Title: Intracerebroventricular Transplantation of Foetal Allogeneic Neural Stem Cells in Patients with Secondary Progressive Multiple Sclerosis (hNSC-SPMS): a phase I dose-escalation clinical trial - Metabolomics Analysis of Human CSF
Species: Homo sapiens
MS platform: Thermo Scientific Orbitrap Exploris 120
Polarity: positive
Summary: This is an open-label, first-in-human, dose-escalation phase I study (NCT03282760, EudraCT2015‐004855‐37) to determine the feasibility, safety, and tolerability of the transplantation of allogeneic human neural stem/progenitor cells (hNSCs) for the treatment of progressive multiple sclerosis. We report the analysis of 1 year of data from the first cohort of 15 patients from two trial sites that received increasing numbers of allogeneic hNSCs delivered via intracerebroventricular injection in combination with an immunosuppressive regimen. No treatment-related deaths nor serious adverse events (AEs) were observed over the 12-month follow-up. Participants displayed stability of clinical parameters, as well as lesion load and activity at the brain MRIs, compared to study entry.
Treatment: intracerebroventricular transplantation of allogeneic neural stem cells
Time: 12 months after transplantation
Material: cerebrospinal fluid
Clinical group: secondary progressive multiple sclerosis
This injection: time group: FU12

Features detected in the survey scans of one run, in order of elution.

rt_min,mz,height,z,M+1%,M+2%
2.12,772.6221,6.2e4,-,-,-
2.12,804.5513,6.0e4,-,-,-
2.12,734.5701,5.9e4,-,-,-
2.12,781.6201,5.9e4,-,-,-
2.12,556.8600,5.7e4,-,-,-
2.13,325.1985,2.0e5,-,-,-
2.13,336.2510,1.9e5,-,-,-
2.13,313.1985,1.3e5,-,-,-
2.13,296.2585,1.1e5,-,-,-
2.13,200.0005,1.0e5,-,-,-
2.13,140.9617,9.4e4,-,-,-
2.13,770.6067,8.4e4,-,-,-
2.13,608.8772,5.7e4,-,-,-
2.13,239.2369,5.1e4,-,-,-
2.13,259.0941,6.9e5,-,-,-
2.13,151.1118,4.0e5,-,-,-
2.13,109.0650,2.4e5,-,-,-
2.13,447.3106,1.5e5,-,-,-
2.13,151.1230,1.1e5,-,-,-
2.13,214.0896,1.1e5,-,-,-
2.13,199.1805,9.6e4,-,-,-
2.13,112.5196,6.2e4,-,-,-
2.13,163.1117,5.5e4,-,-,-
2.13,185.1536,5.0e4,-,-,-
2.14,301.0753,8.2e5,-,-,-
2.14,313.2374,8.1e5,1,20,-
2.14,375.2119,5.3e5,-,-,-
2.14,206.1306,3.6e5,-,-,-
2.14,170.1539,2.0e5,-,-,-
2.14,443.1993,1.4e5,-,-,-
2.14,277.2162,1.1e5,-,-,-
2.14,151.0754,8.0e4,-,-,-
2.14,212.1644,5.7e4,-,-,-
2.14,283.1905,5.7e4,-,-,-
2.14,152.9949,5.4e4,-,-,-
2.14,154.9902,8.0e5,1,5,-
2.14,261.1938,7.2e5,-,-,-
2.14,239.2118,4.0e5,-,-,-
2.14,182.1539,2.7e5,-,-,-
2.14,209.1536,2.4e5,-,-,-
2.14,241.0743,2.4e5,-,-,-
2.14,304.2999,2.2e5,1,23,-
2.14,294.2428,2.1e5,-,-,-
2.14,407.3462,1.8e5,2,56,-
2.14,404.2772,1.2e5,-,-,-
2.14,384.8266,7.7e4,2,48,-
2.14,335.2194,7.6e4,-,-,-
2.15,113.0711,5.7e5,-,-,-
2.15,415.2116,4.5e5,-,-,-
2.15,83.0605,3.4e5,-,-,-
2.15,124.0871,3.1e5,-,-,-
2.15,485.1128,2.2e5,-,-,-
2.15,398.3408,1.8e5,-,-,-
2.15,406.3380,1.7e5,-,-,-
2.15,397.3327,1.7e5,2,52,-
2.15,215.1641,1.6e5,-,-,-
2.15,88.5092,1.2e5,-,-,-
2.15,197.1536,1.1e5,-,-,-
2.15,258.2792,8.0e4,-,-,-
2.15,68.9935,5.9e4,-,-,-
2.15,337.2545,4.8e4,-,-,-
2.15,343.2858,8.2e4,-,-,-
2.15,318.2040,6.8e4,-,-,-
2.15,77.9988,6.8e4,-,-,-
2.15,98.0137,6.4e4,-,-,-
2.16,409.2562,8.3e5,1,22,-
2.16,489.0713,8.0e5,1,33,20
2.16,776.2328,5.1e5,1,62,45
2.16,350.2302,4.1e5,1,19,-
2.16,99.0138,1.9e5,-,-,-
2.16,249.1461,1.8e5,-,-,-
2.16,181.1223,1.8e5,-,-,-
2.16,784.1861,1.6e5,-,-,-
2.16,420.2725,8.1e4,-,-,-
2.16,125.0962,6.9e4,-,-,-
2.16,241.1800,6.8e4,-,-,-
2.16,432.0674,6.2e4,-,-,-
2.16,291.1930,4.4e4,-,-,-
2.16,423.2354,4.4e4,-,-,-
2.16,293.2104,4.4e4,-,-,-
2.16,781.1884,6.8e5,1,66,-
2.16,211.1304,5.2e5,-,-,-
2.16,262.1778,3.2e5,-,-,-
2.16,165.1386,1.9e5,-,-,-
2.16,240.1958,1.9e5,-,-,-
2.16,97.5145,1.2e5,-,-,-
2.16,398.8424,1.1e5,-,-,-
2.16,111.5220,9.4e4,-,-,-
2.16,406.8398,9.0e4,-,-,-
2.16,359.2407,7.4e4,-,-,-
2.16,243.1955,7.0e4,-,-,-
2.16,711.1460,6.0e4,-,-,-
2.16,333.2038,5.3e4,-,-,-
2.16,311.1854,5.0e5,-,-,-
2.16,384.3249,1.5e5,-,-,-
2.16,277.2009,1.3e5,-,-,-
2.16,393.3303,1.0e5,-,-,-
2.16,294.2275,9.8e4,-,-,-
2.16,433.0647,4.4e4,-,-,-
2.17,329.0053,8.5e5,-,-,-
2.17,327.0082,8.3e5,-,-,-
2.17,173.1648,6.5e5,-,-,-
2.17,111.1170,5.8e5,-,-,-
2.17,331.0023,2.6e5,-,-,-
2.17,431.0682,2.3e5,-,-,-
2.17,780.1915,1.3e5,-,-,-
2.17,704.1935,1.3e5,1,51,-
2.17,359.0285,7.4e4,-,-,-
2.17,110.5219,5.0e5,-,-,-
2.17,109.0226,3.3e5,-,-,-
2.17,264.1934,3.0e5,1,15,-
2.17,275.1618,1.6e5,-,-,-
2.17,255.1566,1.4e5,-,-,-
2.17,315.2141,1.3e5,-,-,-
2.17,785.1470,1.3e5,1,62,46
2.17,90.0085,1.0e5,-,-,-
2.17,339.2143,1.0e5,-,-,-
2.17,183.9881,6.8e4,-,-,-
2.17,669.1565,6.0e4,-,-,-
2.17,221.1510,5.3e4,-,-,-
2.18,398.2414,5.2e5,-,-,-
2.18,209.1536,4.7e5,-,-,-
2.18,409.1751,4.7e5,-,-,-
2.18,242.2115,4.2e5,1,17,-
2.18,387.1932,3.3e5,-,-,-
2.18,709.1483,1.2e5,1,58,-
2.18,253.1800,1.2e5,-,-,-
2.18,449.0788,7.5e4,-,-,-
2.18,112.5279,6.0e4,-,-,-
2.18,229.0682,5.7e4,-,-,-
2.18,496.3399,8.9e4,-,-,-
2.18,484.1161,7.2e4,-,-,-
2.18,213.1479,6.7e4,-,-,-
2.18,706.1907,5.8e4,-,-,-
2.18,89.0084,5.0e4,-,-,-
2.18,194.1539,4.4e4,-,-,-
2.19,299.1490,6.3e5,-,-,-
2.19,276.0956,5.1e5,2,23,-
2.19,135.0805,4.8e5,-,-,-
2.19,235.1304,4.0e5,-,-,-
2.19,165.0758,3.7e5,-,-,-
2.19,867.3719,3.5e5,1,51,-
2.19,515.1364,1.8e5,-,-,-
2.19,494.2537,1.7e5,-,-,-
2.19,483.2490,1.7e5,-,-,-
2.19,446.2536,1.6e5,-,-,-
2.19,573.1687,1.3e5,-,-,-
2.19,502.2805,8.5e4,-,-,-
2.19,839.4192,8.3e4,-,-,-
2.19,764.4349,7.9e4,-,-,-
2.19,135.0791,7.5e4,-,-,-
2.19,277.0956,7.1e4,-,-,-
2.19,265.0897,5.4e4,-,-,-
2.19,183.1743,5.3e4,-,-,-
2.19,83.0605,7.8e5,-,-,-
2.19,124.0870,7.3e5,-,-,-
2.19,119.0844,5.7e5,-,-,-
2.19,356.0689,5.3e5,-,-,-
2.19,140.0819,4.1e5,-,-,-
2.19,357.0668,3.9e5,-,-,-
2.19,177.0546,3.7e5,-,-,-
2.19,149.0233,2.6e5,-,-,-
2.19,408.1180,2.3e5,-,-,-
2.19,391.0914,2.2e5,-,-,-
2.19,374.0793,1.8e5,-,-,-
2.19,184.1696,1.8e5,-,-,-
2.19,223.0966,1.6e5,-,-,-
2.19,223.0088,1.6e5,-,-,-
2.19,84.0445,1.5e5,-,-,-
2.19,375.0772,1.5e5,-,-,-
2.19,80.0370,1.2e5,-,-,-
2.19,79.0291,7.4e4,-,-,-
2.19,487.2802,6.2e4,-,-,-
2.19,745.1546,5.0e4,-,-,-
2.20,295.1905,6.6e5,-,-,-
2.20,249.2061,6.2e5,-,-,-
2.20,121.9663,3.3e5,-,-,-
2.20,266.1387,2.2e5,-,-,-
2.20,123.9645,2.1e5,-,-,-
2.20,243.5221,1.7e5,-,-,-
2.20,473.2648,1.7e5,1,33,-
2.20,211.1692,1.6e5,-,-,-
2.20,174.1277,1.5e5,-,-,-
2.20,233.1512,1.4e5,-,-,-
2.20,746.4242,1.4e5,1,44,-
2.20,151.1118,1.3e5,-,-,-
2.20,554.2726,1.1e5,-,-,-
2.20,237.1849,9.5e4,-,-,-
2.20,445.0107,7.3e4,-,-,-
2.20,193.1586,5.3e4,-,-,-
2.20,743.1938,4.6e4,-,-,-
2.20,277.1774,4.5e5,-,-,-
2.20,87.0918,3.8e5,-,-,-
2.20,255.1955,2.3e5,-,-,-
2.20,80.0495,2.3e5,-,-,-
2.20,310.2378,2.3e5,-,-,-
2.20,292.2271,2.0e5,1,17,-
2.20,402.2619,8.3e4,-,-,-
2.20,69.0447,8.2e4,-,-,-
2.20,101.1075,7.1e4,-,-,-
2.20,169.1587,4.4e4,-,-,-
2.20,427.2666,8.3e4,-,-,-
2.20,152.0473,4.6e4,-,-,-
2.21,185.1356,8.3e5,-,-,-
2.21,167.1251,5.3e5,-,-,-
2.21,171.1380,4.5e5,-,-,-
2.21,423.1991,4.2e5,-,-,-
2.21,435.0552,1.9e5,-,-,-
2.21,305.2087,1.0e5,-,-,-
2.21,481.0608,9.7e4,-,-,-
2.21,111.5220,8.5e4,-,-,-
2.21,153.1274,8.1e4,-,-,-
2.21,358.0659,7.0e4,-,-,-
2.21,209.9460,6.7e4,-,-,-
2.21,112.5279,6.1e4,-,-,-
2.21,413.2875,5.2e5,1,22,-
2.22,201.1849,8.3e4,-,-,-
2.22,90.0085,8.1e4,-,-,-
2.22,251.1644,5.7e4,-,-,-
2.22,323.1464,5.4e4,-,-,-
2.22,434.3057,4.9e4,-,-,-
2.22,188.0921,6.3e5,-,-,-
2.22,781.1885,6.3e5,1,65,47
2.22,114.0735,4.2e5,-,-,-
2.22,332.2197,4.1e5,1,21,-
2.22,167.0554,2.2e5,-,-,-
2.22,149.0448,1.3e5,-,-,-
2.22,190.0714,1.1e5,-,-,-
2.22,336.2510,1.0e5,-,-,-
2.22,372.8818,8.4e4,-,-,-
2.22,408.3085,5.6e4,-,-,-
2.22,385.3330,4.5e4,-,-,-
2.22,298.3469,4.4e4,-,-,-
2.22,770.6068,4.3e4,-,-,-
2.23,269.1723,4.0e5,-,-,-
2.23,179.1066,2.4e5,-,-,-
2.23,137.1326,1.4e5,-,-,-
2.23,420.7636,1.3e5,1,21,-
2.23,785.1844,5.4e4,1,58,-
2.23,556.1729,5.4e4,-,-,-
2.23,305.1724,2.3e5,-,-,-
2.23,561.1284,1.0e5,1,39,-
2.23,335.1830,5.8e4,-,-,-
2.23,371.2774,4.5e4,-,-,-
2.24,411.2718,1.3e5,1,26,-
2.24,333.0651,6.2e4,-,-,-
2.24,369.2612,3.7e5,1,17,-
2.24,118.5278,1.7e5,-,-,-
2.24,329.2687,1.6e5,-,-,-
2.24,446.2538,5.8e4,-,-,-
2.24,503.0870,4.9e4,-,-,-
2.25,278.2091,4.5e5,1,16,-
2.25,212.2009,4.3e5,-,-,-
2.25,256.2271,3.4e5,1,16,-
2.25,353.2299,1.9e5,1,20,-
2.25,451.2093,1.8e5,1,31,-
2.25,429.2271,5.0e4,-,-,-
2.25,290.2091,5.4e5,-,-,-
2.25,407.1830,4.6e5,-,-,-
2.25,268.2272,2.2e5,-,-,-
2.25,422.2879,7.4e4,-,-,-
2.25,362.2668,4.5e4,-,-,-
2.25,318.2404,6.4e5,1,18,-
2.25,278.2479,4.7e5,1,19,-
2.25,281.1384,1.9e5,-,-,-
2.25,392.3137,1.6e5,1,24,-
2.25,327.1779,8.2e4,-,-,-
2.25,307.2243,8.1e4,-,-,-
2.25,275.1255,7.9e4,-,-,-
2.25,243.0839,5.9e4,-,-,-
2.26,269.1748,4.9e5,-,-,-
2.26,235.1329,2.4e5,-,-,-
2.26,505.0871,1.4e5,1,36,25
2.26,217.1621,5.0e4,-,-,-
2.26,782.5679,4.0e5,1,50,10
2.26,257.1148,3.1e5,-,-,-
2.26,834.5992,2.1e5,1,46,15
2.26,310.2354,2.0e5,-,-,-
2.26,140.0683,1.4e5,-,-,-
2.26,410.0156,9.7e4,-,-,-
2.26,818.6042,7.7e4,-,-,-
2.26,458.9817,7.4e4,-,-,-
2.26,440.8694,7.2e4,-,-,-
2.26,181.9882,6.5e4,-,-,-
2.26,766.5726,6.2e4,-,-,-
2.26,836.6698,5.1e4,-,-,-
2.26,845.1132,4.5e4,-,-,-
2.27,298.0816,7.9e5,-,-,-
2.27,224.0633,7.3e5,1,5,-
2.27,299.0618,6.5e5,-,-,-
2.27,234.1619,5.0e5,1,11,-
2.27,281.0511,3.2e5,-,-,-
2.27,135.0030,3.0e5,-,-,-
2.27,159.9692,2.8e5,-,-,-
2.27,337.1046,2.6e5,-,-,-
2.27,338.0739,2.5e5,-,-,-
2.27,322.0778,2.1e5,-,-,-
2.27,180.9898,2.0e5,-,-,-
2.27,339.0719,2.0e5,-,-,-
2.27,369.0123,1.9e5,-,-,-
2.27,307.2479,1.7e5,-,-,-
2.27,332.1196,1.5e5,-,-,-
2.27,315.0931,1.4e5,-,-,-
2.27,390.9943,1.4e5,-,-,-
2.27,301.1387,1.3e5,-,-,-
2.27,300.0609,1.1e5,-,-,-
2.27,198.1852,1.1e5,-,-,-
2.27,186.9810,9.9e4,-,-,-
2.27,352.3211,9.7e4,-,-,-
2.27,264.0903,9.3e4,-,-,-
2.27,138.9954,7.8e4,-,-,-
2.27,218.9197,7.2e4,-,-,-
2.27,433.2978,6.3e4,-,-,-
2.27,324.2745,6.3e4,-,-,-
2.27,877.5743,6.3e4,-,-,-
2.27,183.9856,6.0e4,-,-,-
2.27,207.0323,5.6e4,-,-,-
2.27,768.5888,5.0e4,-,-,-
2.27,846.1135,4.3e4,1,60,-
2.27,840.1577,4.3e4,1,79,90
2.27,367.2456,7.6e5,1,23,-
2.27,236.1104,6.7e5,-,-,-
2.27,113.0711,3.1e5,-,-,-
2.27,124.0870,2.8e5,-,-,-
2.27,83.0605,1.9e5,-,-,-
2.27,179.1543,1.7e5,-,-,-
2.27,327.2531,1.6e5,1,30,-
2.27,87.0918,1.1e5,-,-,-
2.27,231.1355,8.2e4,-,-,-
2.27,857.1860,7.9e4,1,74,55
2.27,373.2561,7.9e4,-,-,-
2.27,252.1200,6.5e4,-,-,-
2.27,345.2635,4.3e4,-,-,-
2.28,249.1825,6.2e5,-,-,-
2.28,227.2005,2.0e5,-,-,-
2.28,433.0474,1.2e5,-,-,-
2.28,912.1979,1.2e5,1,80,69
2.28,307.1880,1.1e5,-,-,-
2.28,347.1830,8.4e4,-,-,-
2.28,415.0368,7.6e4,-,-,-
2.28,259.1668,6.4e4,-,-,-
2.28,94.0452,4.3e4,-,-,-
2.28,285.2036,3.3e5,-,-,-
2.28,299.2581,2.3e5,-,-,-
2.28,402.3578,1.1e5,-,-,-
2.28,313.2351,6.9e4,-,-,-
2.28,237.1849,6.3e4,-,-,-
2.28,852.2300,6.0e4,1,57,-
2.28,293.2086,4.5e4,-,-,-
2.29,361.2326,4.0e5,-,-,-
2.29,281.2475,1.2e5,-,-,-
2.29,90.0084,8.5e4,-,-,-
2.29,210.1853,6.9e4,-,-,-
2.29,316.2248,7.9e5,1,18,-
2.29,264.0354,6.3e5,2,28,-
2.29,391.0912,4.5e5,1,27,-
2.29,294.2428,3.8e5,1,23,-
2.29,284.5486,2.8e5,-,-,-
2.29,195.1016,2.4e5,-,-,-
2.29,435.0550,1.3e5,-,-,-
2.29,876.5708,1.2e5,-,-,-
2.29,481.0608,1.1e5,-,-,-
2.29,512.9980,8.8e4,-,-,-
2.29,328.2176,5.8e4,-,-,-
2.29,850.5546,5.4e4,-,-,-
2.29,534.9801,5.0e4,-,-,-
2.29,186.1852,6.4e5,-,-,-
2.29,558.1348,4.4e5,-,-,-
2.29,199.1693,2.3e5,-,-,-
2.29,523.0976,2.1e5,1,27,-
2.29,560.1315,1.9e5,-,-,-
2.29,323.1230,1.7e5,-,-,-
2.29,373.0806,5.1e4,-,-,-
2.30,182.0092,4.0e5,-,-,-
2.30,299.0618,3.0e5,-,-,-
2.30,350.3055,2.0e5,-,-,-
2.30,555.0797,1.2e5,-,-,-
2.30,99.0137,1.1e5,-,-,-
2.30,322.0777,1.0e5,-,-,-
2.30,281.0510,9.2e4,-,-,-
2.30,365.1935,6.6e4,-,-,-
2.30,225.0429,1.5e5,-,-,-
2.30,205.0171,1.2e5,-,-,-
2.30,97.5145,1.1e5,-,-,-
2.30,503.0661,8.6e4,-,-,-
2.30,248.0589,8.2e4,-,-,-
2.30,100.1123,6.1e4,-,-,-
2.30,280.5313,5.9e4,-,-,-
2.30,300.0609,5.3e4,-,-,-
2.30,163.9905,5.3e4,-,-,-
2.31,509.0740,3.1e5,1,38,-
2.31,315.0931,2.8e5,-,-,-
2.31,355.0700,2.2e5,-,-,-
2.31,260.0182,1.0e5,-,-,-
2.31,357.0669,4.2e4,-,-,-
2.31,276.1595,8.1e5,-,-,-
2.31,473.0400,2.6e5,1,25,16
2.31,347.1830,2.3e5,-,-,-
2.31,717.1328,9.3e4,1,59,-
2.31,691.0444,8.7e4,-,-,-
